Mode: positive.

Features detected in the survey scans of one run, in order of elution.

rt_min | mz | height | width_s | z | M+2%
16.98 | 668.592 | 3.8e1 | 6 | - | -
16.98 | 498.896 | 3.7e1 | 5 | - | -
16.98 | 575.393 | 2.6e1 | 6 | - | -
16.98 | 385.281 | 1.7e1 | 7 | - | -
16.98 | 504.435 | 1.7e1 | 5 | - | -
16.99 | 530.824 | 1.9e1 | 3 | - | -
17.00 | 278.202 | 4.9e1 | 4 | - | -
17.00 | 731.720 | 2.0e1 | 4 | - | -
17.01 | 211.165 | 3.6e1 | 5 | - | -
17.01 | 146.980 | 3.4e1 | 3 | - | -
17.01 | 249.163 | 4.6e1 | 4 | - | -
17.01 | 619.433 | 2.4e1 | 4 | - | -
17.01 | 342.917 | 2.2e1 | 4 | - | -
17.02 | 341.897 | 7.9e1 | 5 | - | -
17.02 | 254.242 | 7.0e1 | 4 | - | -
17.02 | 304.297 | 3.1e1 | 3 | - | -
17.02 | 198.180 | 2.7e1 | 4 | - | -
17.02 | 336.321 | 2.5e1 | 3 | - | -
17.03 | 284.180 | 7.7e1 | 5 | - | -
17.03 | 376.308 | 7.3e1 | 4 | - | -
17.03 | 268.253 | 7.2e1 | 3 | - | -
17.03 | 240.227 | 5.7e1 | 3 | - | -
17.03 | 193.152 | 5.2e1 | 4 | - | -
17.03 | 342.789 | 4.5e1 | 4 | - | -
17.04 | 671.607 | 4.1e1 | 5 | - | -
17.04 | 657.578 | 3.1e1 | 3 | - | -
17.05 | 666.653 | 5.7e1 | 5 | - | -
17.05 | 700.657 | 4.7e1 | 5 | - | -
17.05 | 728.687 | 2.7e1 | 7 | - | -
17.05 | 626.649 | 2.1e1 | 3 | - | -
17.05 | 877.811 | 1.7e1 | 6 | - | -
17.06 | 647.615 | 6.5e1 | 2 | - | -
17.06 | 107.966 | 1.8e1 | 9 | - | -
17.07 | 588.530 | 7.8e1 | 5 | - | -
17.07 | 496.467 | 6.0e1 | 9 | - | -
17.07 | 652.657 | 5.7e1 | 5 | - | -
17.07 | 684.622 | 5.6e1 | 22 | - | -
17.07 | 186.144 | 2.2e1 | 8 | - | -
17.08 | 265.958 | 7.7e1 | 6 | - | -
17.08 | 680.676 | 7.3e1 | 15 | - | -
